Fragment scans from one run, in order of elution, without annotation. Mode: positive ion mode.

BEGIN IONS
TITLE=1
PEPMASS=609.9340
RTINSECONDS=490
87.041 80
117.087 559
133.082 258
157.117 167
163.071 150
170.093 76
173.114 72
175.128 543
176.131 81
177.106 201
186.124 104
204.148 101
233.172 537
255.154 78
283.263 176
291.215 324
311.254 145
313.196 75
325.194 182
337.103 90
349.265 73
365.133 71
381.345 74
389.249 166
395.365 999
396.367 216
410.348 88
425.311 122
447.297 109
509.401 88
561.367 72
563.374 85
607.302 105
607.388 168
608.370 369
END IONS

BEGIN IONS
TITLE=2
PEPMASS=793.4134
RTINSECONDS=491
89.056 31
133.081 63
149.055 85
151.098 39
155.112 27
169.021 32
177.112 38
184.070 94
221.133 36
225.069 24
229.216 29
273.244 31
301.100 36
307.263 27
337.107 37
347.314 57
349.208 31
365.134 639
366.137 119
367.139 34
369.297 153
451.265 999
452.272 191
453.263 30
477.238 51
479.262 60
605.551 32
635.377 70
636.386 27
735.359 35
735.534 42
775.530 209
776.535 84
790.463 25
791.463 41
791.530 34
END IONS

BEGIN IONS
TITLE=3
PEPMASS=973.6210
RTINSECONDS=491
119.082 25
133.085 47
141.157 28
185.189 55
223.162 26
229.214 23
307.259 38
345.132 30
365.134 48
375.735 22
382.198 33
384.186 22
413.320 26
452.234 22
452.504 26
495.266 44
499.995 23
515.374 25
575.343 25
580.320 24
591.315 24
625.975 25
631.416 28
636.374 30
674.886 27
699.568 24
765.010 23
815.479 22
951.665 25
952.636 124
953.641 80
954.636 56
970.443 25
970.522 23
971.551 28
973.622 999
END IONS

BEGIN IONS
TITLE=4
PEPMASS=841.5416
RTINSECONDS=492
113.056 33
117.089 33
124.072 25
133.083 125
159.114 25
175.096 27
177.111 59
221.120 41
252.200 26
309.276 38
310.285 21
327.203 24
337.103 33
360.997 32
361.396 23
366.143 22
369.296 74
413.316 59
415.234 24
446.311 23
455.171 21
481.257 26
495.247 44
497.264 28
499.375 39
533.351 30
551.297 27
578.376 22
697.448 29
782.395 34
791.550 24
820.558 32
821.558 29
822.564 24
839.459 38
841.540 999
END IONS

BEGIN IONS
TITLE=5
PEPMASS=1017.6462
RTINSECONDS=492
113.058 30
133.082 63
159.117 30
165.129 40
173.111 37
177.106 45
219.161 32
229.211 54
273.236 32
297.168 34
326.367 30
328.922 34
384.960 30
411.363 76
412.355 36
413.313 36
443.754 38
464.000 31
495.329 35
578.763 32
604.850 35
681.047 37
686.349 31
749.359 35
783.623 30
995.664 44
996.666 178
997.659 76
998.650 59
1013.226 34
1013.474 41
1014.484 69
1014.573 46
1014.673 32
1015.494 62
1017.643 999
END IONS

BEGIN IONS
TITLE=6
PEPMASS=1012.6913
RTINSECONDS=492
133.079 94
134.085 51
139.109 45
141.160 120
148.079 48
161.116 56
166.087 42
177.112 167
229.212 45
243.142 74
273.246 135
307.209 42
319.109 49
323.172 44
416.238 43
422.892 45
429.237 48
435.714 47
452.235 55
499.383 62
511.286 53
515.306 60
547.307 69
591.341 57
593.305 42
619.295 49
631.415 42
635.365 56
636.052 45
705.412 58
855.508 65
953.459 43
995.663 999
996.671 569
997.669 144
1009.620 64
END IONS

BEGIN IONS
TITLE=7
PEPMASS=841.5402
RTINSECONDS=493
95.082 20
133.082 71
179.128 21
184.071 53
199.092 21
219.117 28
221.133 40
233.075 30
265.146 31
279.727 21
283.176 21
285.222 22
301.211 25
307.210 21
309.270 42
311.300 32
326.304 23
327.193 58
347.317 25
367.111 42
369.289 25
389.337 22
397.211 29
409.231 21
413.324 34
439.736 26
464.846 27
489.332 27
495.249 39
499.384 24
533.383 20
643.331 24
725.557 21
838.389 24
839.482 33
841.541 999
END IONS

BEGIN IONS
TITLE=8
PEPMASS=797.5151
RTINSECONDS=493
133.083 90
135.111 34
155.102 48
163.145 33
177.109 147
184.070 528
185.077 30
220.182 30
253.150 36
274.253 32
283.172 47
309.273 170
323.082 47
327.207 39
337.100 44
365.130 75
366.135 55
367.110 31
367.143 39
369.293 423
370.290 104
401.305 38
444.388 36
446.311 32
451.265 188
452.261 80
459.306 45
489.332 52
495.247 45
497.272 41
603.498 31
735.360 31
776.555 57
793.574 32
795.539 36
797.517 999
END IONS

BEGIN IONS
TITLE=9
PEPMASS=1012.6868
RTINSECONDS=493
89.056 64
117.090 87
149.056 45
177.111 66
184.070 58
185.094 45
185.187 65
221.131 52
229.212 165
273.239 71
274.250 48
301.106 56
325.208 54
329.250 54
396.233 51
421.885 55
423.860 47
459.272 83
499.377 49
503.272 54
504.304 48
591.355 56
591.419 59
635.369 74
685.497 49
741.315 46
833.669 45
836.353 45
855.528 68
953.492 47
995.663 999
996.670 567
997.671 170
998.665 74
1009.604 112
1012.685 104
END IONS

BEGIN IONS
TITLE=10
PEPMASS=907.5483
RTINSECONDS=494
103.073 34
133.084 66
134.087 36
143.104 38
147.076 43
177.104 61
178.112 35
187.140 33
195.116 33
221.141 46
223.138 43
236.118 32
283.274 34
292.236 34
309.281 38
310.204 33
311.282 44
320.178 34
327.172 38
353.229 46
411.360 266
411.911 35
412.366 75
426.311 48
429.372 49
449.321 50
466.274 33
481.210 41
508.510 49
567.314 39
591.416 35
597.275 50
659.375 33
816.152 36
905.554 67
907.548 999
END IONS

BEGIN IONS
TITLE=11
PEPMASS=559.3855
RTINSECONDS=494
89.053 168
93.025 79
105.028 67
133.059 69
133.081 236
149.054 141
150.060 68
169.026 69
177.111 138
195.037 109
209.098 77
227.126 120
244.152 84
245.135 164
250.111 75
257.075 96
261.109 228
277.200 69
287.211 67
292.213 74
301.102 161
325.198 283
343.190 75
351.244 68
354.254 112
371.217 103
373.179 73
375.740 71
433.179 89
451.266 111
455.156 80
521.228 79
553.343 117
557.207 268
557.369 210
559.380 999
END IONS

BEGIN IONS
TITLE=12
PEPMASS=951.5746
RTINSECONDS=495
93.076 36
133.078 83
141.161 33
143.099 32
149.056 44
158.121 32
177.110 107
215.162 35
221.115 57
222.142 35
233.234 34
249.819 33
267.194 30
311.231 31
346.209 30
358.282 32
384.305 38
393.725 32
413.888 37
429.238 36
456.984 31
468.831 38
469.311 41
471.354 33
485.317 48
493.437 50
502.251 37
510.765 32
522.363 57
549.775 31
566.277 30
728.312 31
791.432 46
904.802 35
949.619 40
951.571 999
END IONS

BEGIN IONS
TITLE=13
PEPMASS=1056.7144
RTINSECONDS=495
85.098 84
111.074 52
121.061 52
141.158 58
177.103 140
227.133 52
249.060 54
269.148 61
273.244 154
397.222 58
401.309 52
411.361 430
412.367 114
429.182 61
429.369 148
458.313 68
465.327 100
503.306 94
526.273 67
537.040 57
540.897 55
547.331 78
591.423 123
684.819 58
720.704 56
739.476 63
749.445 70
820.856 51
842.052 51
1039.695 999
1040.695 599
1041.706 179
1053.641 109
1054.644 74
1054.711 65
1056.712 117
END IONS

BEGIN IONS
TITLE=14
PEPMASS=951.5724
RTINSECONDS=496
117.085 32
163.066 27
177.105 46
243.059 25
247.168 34
291.227 29
298.695 29
313.835 31
337.095 36
343.068 34
352.207 30
354.713 31
365.135 39
365.863 26
404.178 25
407.967 26
411.362 40
448.741 28
448.797 25
466.242 27
493.866 30
513.075 36
523.301 32
543.113 38
547.922 25
548.349 28
580.279 39
588.274 28
593.264 25
605.308 28
693.446 24
725.403 26
743.450 25
947.589 33
947.675 34
951.572 999
END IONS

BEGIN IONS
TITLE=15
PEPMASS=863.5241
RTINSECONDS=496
85.110 40
89.055 44
133.082 74
141.160 33
177.110 120
193.077 32
210.112 34
221.144 33
234.259 28
239.172 50
245.141 44
254.129 29
275.199 36
307.258 29
309.277 94
323.184 28
329.376 28
335.242 37
421.234 33
445.240 49
479.256 35
495.255 42
495.320 36
496.251 48
503.246 29
520.382 47
521.343 30
576.644 30
591.306 37
601.526 39
627.354 28
675.346 30
859.527 29
861.497 32
861.554 63
863.520 999
END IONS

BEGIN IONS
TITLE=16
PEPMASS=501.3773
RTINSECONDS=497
89.065 22
93.066 38
109.063 28
112.999 21
121.059 36
121.097 18
129.065 21
133.098 17
154.083 27
165.088 50
166.061 18
174.096 19
175.109 18
177.123 20
191.134 20
192.089 19
194.100 19
201.153 25
203.099 20
221.131 21
232.108 19
258.039 20
289.251 45
315.170 20
323.075 22
329.243 19
333.284 52
347.298 18
411.156 20
424.322 18
438.332 20
472.314 21
483.370 24
484.392 22
499.374 398
501.374 999
END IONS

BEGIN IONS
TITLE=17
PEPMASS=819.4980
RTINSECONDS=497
117.087 29
131.065 32
133.077 79
139.040 25
149.125 36
177.109 101
184.071 92
214.168 28
230.143 23
232.127 38
295.231 30
309.275 32
311.292 32
359.283 26
361.216 26
365.137 44
367.446 29
387.252 29
403.219 32
411.355 32
470.042 35
477.216 55
479.258 162
480.267 39
494.797 25
505.358 26
515.326 30
519.322 25
547.328 31
572.407 24
677.010 25
800.591 24
815.559 33
816.509 30
817.464 27
819.496 999
END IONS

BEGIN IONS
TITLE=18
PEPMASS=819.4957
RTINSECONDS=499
123.114 37
133.083 148
165.078 35
166.171 34
171.076 40
175.093 35
177.105 91
184.069 143
189.159 33
221.116 46
227.135 60
235.127 44
265.257 43
277.210 34
290.180 33
303.871 40
309.199 33
309.275 129
317.134 35
365.135 34
371.221 43
377.205 36
450.316 35
463.306 33
477.245 77
478.230 48
479.263 123
479.333 46
495.397 52
515.279 36
631.578 37
732.422 33
785.581 35
817.452 37
817.537 54
819.494 999
END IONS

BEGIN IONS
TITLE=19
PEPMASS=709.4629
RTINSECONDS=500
86.092 50
89.056 52
123.110 55
133.083 93
177.107 166
184.068 363
185.072 202
186.073 140
199.123 59
211.136 49
221.135 63
227.124 180
243.133 50
309.279 173
311.300 57
337.110 88
339.323 87
365.133 999
366.135 203
367.137 81
395.224 61
397.215 50
401.283 54
411.207 49
445.214 54
445.310 266
489.339 62
490.343 90
495.245 51
496.259 99
507.263 70
690.505 48
706.485 64
707.444 55
707.883 62
709.464 988
END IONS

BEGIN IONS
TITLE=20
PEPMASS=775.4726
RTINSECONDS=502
87.038 44
124.992 32
127.104 26
133.083 88
147.115 35
149.058 36
159.100 37
161.128 41
163.071 29
163.106 41
177.110 102
184.069 999
185.071 94
187.089 34
209.112 29
211.092 28
227.120 28
257.031 28
281.244 34
327.179 27
338.094 31
363.183 28
371.219 37
384.283 27
388.284 32
411.160 53
417.302 32
431.298 31
437.261 47
463.294 28
495.258 30
771.452 37
772.465 57
773.492 54
773.611 63
775.470 994
END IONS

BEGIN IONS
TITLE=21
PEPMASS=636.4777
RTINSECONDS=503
88.045 53
94.065 43
108.083 46
115.076 68
117.087 204
118.093 50
137.105 47
149.054 71
151.107 46
157.124 55
163.075 51
163.105 55
165.082 43
175.131 138
205.112 48
215.151 44
233.172 363
244.165 77
251.182 54
255.154 47
271.208 44
273.202 51
291.216 76
309.284 99
325.199 792
326.195 50
327.203 50
337.102 999
338.108 148
349.261 73
407.309 44
411.358 57
447.292 85
633.450 118
633.472 120
634.459 119
END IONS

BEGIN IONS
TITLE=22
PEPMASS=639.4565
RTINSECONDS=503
99.074 45
115.070 36
117.088 236
133.083 96
157.119 32
175.130 229
176.135 59
177.112 113
186.123 31
197.116 35
233.170 320
255.155 36
265.162 41
283.256 38
291.217 53
292.214 34
309.275 66
313.195 39
325.197 999
326.199 130
327.199 36
337.104 732
337.232 34
338.102 164
389.249 101
395.368 48
397.364 31
411.363 40
412.380 34
429.272 41
447.291 74
505.325 31
523.389 41
621.417 38
636.424 32
637.428 151
END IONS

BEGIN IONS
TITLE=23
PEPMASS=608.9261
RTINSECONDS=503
89.056 65
115.071 384
117.086 60
119.081 53
133.081 110
175.129 169
177.109 105
198.088 81
219.172 74
231.159 231
233.174 69
267.153 70
271.190 60
283.236 49
289.195 56
308.267 79
317.201 74
339.218 70
387.227 66
395.366 703
395.411 56
396.367 83
411.357 88
413.377 999
414.386 347
421.340 62
426.348 53
429.370 65
431.392 69
440.309 65
445.272 67
447.285 84
562.365 50
605.405 53
607.324 121
607.402 96
END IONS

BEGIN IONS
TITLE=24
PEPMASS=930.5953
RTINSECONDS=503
89.055 34
127.003 37
131.070 42
133.082 132
151.105 93
226.111 34
229.140 57
229.190 34
265.140 34
305.183 40
309.274 49
337.103 93
382.212 42
389.686 35
411.352 51
438.265 36
461.267 47
461.322 123
463.245 74
489.352 43
495.256 39
496.260 35
497.260 37
521.658 62
533.359 34
549.356 34
551.306 35
565.351 36
587.285 37
605.780 35
620.529 38
867.440 51
927.454 185
928.453 110
928.590 49
930.596 999
END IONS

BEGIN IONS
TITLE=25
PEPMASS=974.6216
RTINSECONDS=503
118.091 49
131.064 87
133.079 49
162.114 47
175.096 88
177.108 141
221.134 96
251.177 45
257.191 48
264.267 79
283.253 65
295.830 55
331.209 54
388.459 51
417.305 57
443.987 50
497.269 587
498.276 304
498.355 56
499.275 65
499.374 239
500.287 52
501.375 70
515.376 50
532.690 66
545.897 47
631.631 52
657.497 49
665.443 59
822.132 52
909.875 62
953.646 103
971.641 48
971.684 49
972.635 76
974.620 999
END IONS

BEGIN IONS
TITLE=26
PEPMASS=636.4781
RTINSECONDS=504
115.072 112
117.086 678
133.080 177
157.116 107
175.130 602
176.130 71
177.109 61
186.121 99
201.144 64
204.154 64
215.159 71
233.171 779
251.174 79
289.199 102
291.217 214
292.219 147
309.232 75
309.281 71
313.193 75
325.196 999
326.199 59
331.208 87
337.104 627
338.106 159
349.257 164
389.247 114
407.290 81
447.294 89
465.343 64
563.402 63
621.419 139
626.406 67
627.953 78
633.440 89
634.443 86
634.471 98
END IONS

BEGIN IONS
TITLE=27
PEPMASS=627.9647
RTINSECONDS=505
115.074 55
117.089 297
133.083 185
135.081 63
135.096 50
137.101 55
150.056 51
155.095 68
157.117 60
175.071 117
175.129 321
176.134 45
177.108 99
191.138 47
193.087 47
233.174 187
283.174 51
291.217 110
295.221 52
302.198 46
309.274 49
325.198 999
326.197 241
327.200 71
337.099 62
349.257 67
365.132 53
372.257 49
389.243 50
393.347 75
395.361 64
407.295 153
411.351 78
412.365 47
427.354 46
625.430 90
END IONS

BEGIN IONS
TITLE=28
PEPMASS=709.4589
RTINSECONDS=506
98.986 36
109.094 31
117.085 33
119.087 30
133.078 53
177.105 49
184.070 420
185.071 38
186.068 33
187.132 37
189.108 49
227.127 62
229.131 40
245.138 45
279.057 36
283.096 35
291.191 32
305.160 42
311.300 38
337.101 37
357.257 48
365.134 576
366.135 157
367.112 47
383.247 36
445.296 41
479.351 35
481.245 30
489.340 56
507.249 36
523.373 33
569.299 32
706.467 49
707.440 97
707.499 39
709.460 999
END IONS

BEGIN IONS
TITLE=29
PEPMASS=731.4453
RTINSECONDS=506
109.096 47
125.055 34
133.058 46
133.081 63
133.101 57
177.109 66
184.072 379
213.166 34
227.125 115
227.174 39
245.133 48
283.172 44
305.244 37
337.101 49
339.289 174
340.292 53
365.191 70
367.212 34
392.284 36
395.360 38
397.218 66
398.232 54
415.237 41
417.301 63
418.301 47
419.265 34
421.195 34
495.257 50
505.350 42
523.286 37
589.551 44
675.438 35
693.467 43
729.379 35
729.462 82
731.440 999
END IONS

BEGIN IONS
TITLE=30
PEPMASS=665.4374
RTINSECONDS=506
123.113 75
163.067 74
166.093 60
177.103 64
187.134 73
217.111 57
247.217 53
272.019 58
291.194 74
291.228 65
311.289 69
315.680 55
317.187 52
322.210 54
323.090 110
325.197 580
326.202 154
337.104 157
339.323 134
351.217 73
353.081 54
365.136 720
365.264 70
366.140 90
367.115 74
399.173 56
401.288 134
422.362 51
445.305 109
446.318 125
493.341 51
525.295 61
649.441 64
663.401 63
663.456 73
665.435 999
END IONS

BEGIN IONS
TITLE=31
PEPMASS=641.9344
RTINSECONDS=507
89.055 65
117.088 159
118.093 69
133.079 114
147.116 64
157.097 224
157.120 97
175.128 208
177.107 157
186.117 177
215.142 76
233.169 151
234.170 99
283.168 63
291.213 140
313.204 74
325.196 858
326.198 196
331.208 194
337.102 887
338.105 293
339.105 62
353.214 71
371.233 91
389.249 201
390.247 88
395.366 93
439.115 66
447.286 214
487.326 76
505.348 195
506.341 101
563.375 115
621.415 87
622.429 69
641.933 999
END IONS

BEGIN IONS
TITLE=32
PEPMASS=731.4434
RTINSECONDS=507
89.054 43
133.082 96
147.076 25
149.061 41
155.099 39
177.107 58
184.070 368
227.128 46
243.211 33
245.142 32
279.227 30
283.176 26
293.216 35
307.263 34
307.295 42
311.296 33
337.108 44
339.289 165
340.290 47
369.291 26
399.230 28
401.218 27
411.379 26
415.222 28
415.247 28
417.299 35
419.310 39
421.192 27
437.210 27
491.265 27
495.244 38
523.277 33
524.350 30
728.458 31
729.422 41
731.442 999
END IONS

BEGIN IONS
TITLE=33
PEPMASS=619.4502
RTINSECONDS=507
89.053 150
90.058 110
102.063 128
115.075 136
117.087 295
133.083 107
137.102 115
157.120 195
175.130 534
177.108 169
178.114 115
188.038 107
207.093 139
216.187 130
229.790 111
233.180 169
234.184 146
261.105 196
293.056 155
325.127 117
337.102 415
367.262 148
411.359 206
420.241 113
437.241 119
459.271 323
481.267 117
544.286 127
561.239 129
599.425 336
600.433 228
601.464 115
612.894 119
616.422 387
617.298 999
617.423 384
END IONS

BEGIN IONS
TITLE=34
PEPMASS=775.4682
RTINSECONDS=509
109.099 28
133.083 74
135.099 28
144.076 31
149.062 40
175.159 30
177.110 53
184.070 752
185.075 39
221.137 44
259.034 27
273.075 24
277.217 38
291.230 49
295.220 26
297.223 24
300.249 24
303.173 26
339.321 54
347.146 58
365.132 45
379.103 29
387.283 29
433.146 24
495.210 24
529.317 26
583.307 24
688.361 25
729.494 28
745.401 32
771.602 24
773.435 37
773.476 52
773.519 32
773.567 24
775.470 999
END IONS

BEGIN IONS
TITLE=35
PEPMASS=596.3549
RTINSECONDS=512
152.991 39
162.976 51
180.986 436
181.990 20
191.007 21
198.997 104
216.986 51
219.002 78
234.997 251
237.049 100
244.982 166
262.993 999
263.996 87
275.065 29
281.002 45
291.060 38
293.113 34
319.055 164
320.058 22
337.066 27
347.124 23
375.118 56
393.129 53
449.191 68
END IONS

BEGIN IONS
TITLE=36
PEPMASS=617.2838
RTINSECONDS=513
83.082 59
93.066 49
124.997 48
133.096 46
141.162 45
145.101 53
146.088 76
165.142 54
171.118 52
179.030 54
193.049 56
205.091 53
227.123 85
230.133 49
231.059 55
233.194 55
262.990 59
263.240 46
271.196 49
273.242 48
293.132 75
305.157 81
337.196 47
351.133 47
375.050 54
411.359 95
459.277 53
487.177 47
559.106 46
559.404 58
561.236 102
599.450 49
614.421 155
615.414 138
615.448 135
617.287 999
END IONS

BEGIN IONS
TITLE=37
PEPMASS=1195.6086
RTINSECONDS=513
601.313 176
602.313 71
617.288 999
618.296 275
619.291 112
620.301 35
END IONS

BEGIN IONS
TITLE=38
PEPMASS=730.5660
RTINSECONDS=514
81.066 85
86.091 82
89.054 95
109.097 114
111.114 84
117.088 128
133.082 580
135.094 76
149.096 89
155.175 79
177.109 529
178.113 83
184.070 999
189.105 81
209.114 90
219.122 75
221.133 130
227.126 119
261.218 93
265.160 166
271.259 75
299.288 127
309.184 91
327.195 77
337.272 99
339.284 262
339.322 174
340.301 74
429.224 77
451.271 91
481.273 164
521.349 86
590.547 74
713.535 132
714.544 100
730.561 320
END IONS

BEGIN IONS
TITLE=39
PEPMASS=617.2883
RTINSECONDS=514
125.001 243
139.113 239
149.052 137
169.011 140
176.064 135
181.990 141
183.022 133
227.202 138
229.215 158
233.174 211
237.058 174
243.109 134
269.134 399
270.141 208
285.115 151
293.201 186
321.235 156
323.144 135
331.089 131
339.058 134
351.148 297
371.157 142
396.128 142
401.290 207
431.106 797
432.114 251
459.269 281
487.167 419
537.272 145
561.233 865
562.249 169
584.427 155
599.434 335
614.410 412
615.418 999
615.519 149
END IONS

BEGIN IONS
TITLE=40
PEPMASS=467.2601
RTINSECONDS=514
105.063 79
107.082 91
109.059 62
121.058 61
152.149 60
161.127 79
165.019 52
168.084 58
173.130 86
177.170 64
179.041 86
181.072 66
205.023 46
212.142 62
239.111 61
251.132 101
269.122 74
271.154 64
272.176 87
275.198 50
309.123 54
321.000 64
337.133 135
341.321 54
353.226 59
365.189 118
367.202 71
368.233 46
411.212 168
411.732 70
449.308 50
465.364 70
467.262 999
END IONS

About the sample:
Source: Homo sapiens
Mass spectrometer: maXis
Study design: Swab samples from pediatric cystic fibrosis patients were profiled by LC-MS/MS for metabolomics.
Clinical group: pediatric cystic fibrosis
Method: maXis LC-MS/MS
Title: Pediatric CF samples
